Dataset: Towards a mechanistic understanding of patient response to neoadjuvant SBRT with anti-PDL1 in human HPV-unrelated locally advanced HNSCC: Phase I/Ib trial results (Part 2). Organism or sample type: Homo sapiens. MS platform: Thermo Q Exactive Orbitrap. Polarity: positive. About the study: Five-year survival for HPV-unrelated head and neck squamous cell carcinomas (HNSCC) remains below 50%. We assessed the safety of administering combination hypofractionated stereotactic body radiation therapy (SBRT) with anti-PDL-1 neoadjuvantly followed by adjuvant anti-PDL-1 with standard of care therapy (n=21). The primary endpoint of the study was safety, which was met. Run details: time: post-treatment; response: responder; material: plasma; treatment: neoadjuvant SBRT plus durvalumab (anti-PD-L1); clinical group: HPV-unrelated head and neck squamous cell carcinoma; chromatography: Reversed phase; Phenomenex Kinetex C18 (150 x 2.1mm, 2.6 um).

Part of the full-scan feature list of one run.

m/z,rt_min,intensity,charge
100.076,1.74,4.6e5,-
270.191,1.74,3.2e5,-
247.144,1.74,2.6e5,-
201.110,1.74,2.3e5,-
199.097,1.74,1.6e5,-
259.078,1.74,1.5e5,-
215.089,1.74,1.4e5,-
155.107,1.74,1.1e5,-
69.045,1.74,1.0e5,-
103.075,1.74,8.5e4,-
81.070,1.74,7.9e4,-
116.524,1.74,5.3e4,-
432.280,1.75,4.1e5,-
179.128,1.75,3.4e5,-
156.102,1.75,9.0e4,-
108.023,1.75,8.7e4,-
143.107,1.75,7.9e4,-
174.113,1.75,7.2e4,-
95.060,1.75,4.1e4,-
314.217,1.76,4.6e5,-
130.159,1.76,3.9e5,-
358.243,1.76,3.7e5,-
486.864,1.76,2.8e5,-
215.983,1.76,2.4e5,-
153.091,1.76,1.6e5,-
217.979,1.76,1.4e5,-
173.081,1.76,1.4e5,-
140.991,1.76,1.2e5,-
228.007,1.76,1.0e5,-
173.117,1.76,7.1e4,-
125.096,1.76,6.6e4,-
191.128,1.76,6.1e4,-
99.080,1.76,5.9e4,-
190.050,1.76,5.4e4,-
664.058,1.76,3.9e5,-
829.571,1.76,3.0e5,2
948.222,1.76,2.0e5,-
112.520,1.76,1.9e5,-
213.112,1.76,1.8e5,-
178.991,1.76,1.7e5,-
183.020,1.76,1.4e5,-
137.096,1.76,1.2e5,-
271.130,1.76,1.2e5,-
124.956,1.76,9.0e4,-
160.984,1.76,8.6e4,-
284.206,1.77,4.3e5,-
737.507,1.77,4.2e5,3
287.100,1.77,2.8e5,-
197.128,1.77,1.9e5,-
738.065,1.77,1.8e5,-
237.133,1.77,1.7e5,-
130.050,1.77,1.6e5,-
245.138,1.77,4.7e5,-
311.206,1.77,3.7e5,-
231.122,1.77,3.3e5,-
124.087,1.77,2.9e5,-
299.045,1.77,2.6e5,-
202.053,1.77,2.4e5,-
85.078,1.77,1.7e5,-
664.359,1.77,1.5e5,-
243.123,1.77,1.2e5,-
462.116,1.78,3.7e5,-
458.123,1.78,3.3e5,-
171.138,1.78,2.8e5,-
433.164,1.78,2.6e5,-
250.165,1.78,1.8e5,-
298.001,1.78,1.3e5,-
113.059,1.78,1.3e5,-
97.065,1.78,1.0e5,-
141.091,1.78,3.9e5,-
416.285,1.78,3.7e5,-
966.387,1.78,3.4e5,-
780.852,1.78,2.1e5,-
589.792,1.78,2.0e5,-
193.086,1.78,1.4e5,-
95.085,1.78,1.3e5,-
966.609,1.79,4.1e5,-
460.311,1.79,2.6e5,-
185.165,1.79,2.2e5,-
172.044,1.79,1.2e5,-
237.169,1.79,4.6e5,-
363.237,1.79,2.7e5,-
241.143,1.79,1.7e5,-
174.185,1.79,1.6e5,-
249.070,1.79,1.3e5,-
93.037,1.79,1.3e5,-
966.552,1.79,1.3e5,-
325.221,1.80,2.8e5,-
167.070,1.80,2.7e5,-
185.081,1.80,2.3e5,-
257.167,1.80,2.2e5,-
207.063,1.80,1.8e5,-
259.153,1.80,1.8e5,-
167.047,1.80,1.7e5,-
183.101,1.80,1.6e5,-
177.952,1.80,1.3e5,-
103.050,1.80,1.0e5,-
242.034,1.80,9.5e4,-
151.097,1.80,9.0e4,-
73.065,1.80,8.1e4,-
98.096,1.80,5.4e4,-
385.219,1.81,1.6e5,-
140.996,1.81,1.6e5,-
132.035,1.81,1.2e5,-
130.008,1.81,7.7e4,-
430.300,1.81,4.5e5,-
211.144,1.81,4.3e5,-
474.326,1.81,3.8e5,-
207.101,1.81,3.6e5,-
204.123,1.81,3.3e5,-
241.104,1.81,3.2e5,-
209.078,1.81,2.6e5,-
161.096,1.81,2.3e5,-
242.982,1.81,1.9e5,-
247.094,1.81,1.7e5,-
139.018,1.81,1.5e5,-
126.972,1.81,1.3e5,-
144.957,1.81,1.3e5,-
117.959,1.81,1.3e5,-
636.758,1.81,1.0e5,-
124.956,1.81,1.0e5,-
108.023,1.81,9.1e4,-
128.951,1.81,9.1e4,-
142.991,1.81,8.8e4,-
199.988,1.81,8.6e4,-
200.972,1.81,8.0e4,-
125.972,1.81,7.9e4,-
155.993,1.81,6.2e4,-
112.967,1.81,6.0e4,-
192.022,1.81,5.7e4,-
547.356,1.81,5.4e4,-
195.993,1.82,4.1e5,-
227.175,1.82,3.9e5,-
102.034,1.82,3.5e5,-
332.243,1.82,3.1e5,-
112.519,1.82,2.7e5,-
115.088,1.82,2.6e5,-
518.353,1.82,2.4e5,-
134.060,1.82,2.1e5,-
183.020,1.82,2.1e5,-
299.148,1.82,2.0e5,-
562.379,1.82,1.9e5,-
167.013,1.82,1.9e5,-
228.007,1.82,1.9e5,-
181.988,1.82,1.8e5,-
200.012,1.82,1.7e5,-
195.102,1.82,1.7e5,-
69.045,1.82,1.4e5,-
138.995,1.82,1.3e5,-
150.996,1.82,1.3e5,-
224.011,1.82,1.2e5,-
606.405,1.82,1.2e5,-
147.548,1.82,1.2e5,-
141.959,1.82,1.1e5,-
152.995,1.82,1.1e5,-
188.978,1.82,1.1e5,-
300.216,1.82,1.0e5,-
100.513,1.82,1.0e5,-
614.776,1.82,9.8e4,-
90.526,1.82,7.6e4,-
237.020,1.82,7.5e4,-
184.133,1.82,7.4e4,-
140.951,1.82,7.4e4,-
171.034,1.82,7.2e4,-
109.101,1.82,7.0e4,-
149.988,1.82,6.5e4,-
168.998,1.82,5.8e4,-
195.020,1.82,5.3e4,-
142.984,1.82,5.1e4,-
172.133,1.82,3.4e5,-
200.128,1.82,1.2e5,-
422.285,1.82,1.1e5,-
119.090,1.82,6.9e4,-
166.991,1.82,6.8e4,-
99.959,1.82,5.0e4,-
185.114,1.83,4.7e5,-
174.957,1.83,3.6e5,-
217.979,1.83,2.6e5,-
196.017,1.83,2.4e5,-
218.978,1.83,2.3e5,-
255.159,1.83,2.3e5,-
312.216,1.83,2.2e5,-
94.045,1.83,2.2e5,-
91.504,1.83,2.1e5,-
213.983,1.83,1.9e5,-
313.162,1.83,1.8e5,-
178.990,1.83,1.8e5,-
88.112,1.83,1.6e5,-
160.984,1.83,1.6e5,-
271.153,1.83,1.5e5,-
109.022,1.83,1.5e5,-
98.961,1.83,1.1e5,-
123.040,1.83,1.0e5,-
219.976,1.83,9.8e4,-
399.177,1.83,9.5e4,-
209.013,1.83,9.0e4,-
133.033,1.83,8.1e4,-
86.060,1.83,7.9e4,-
171.099,1.83,7.8e4,-
169.977,1.83,7.8e4,-
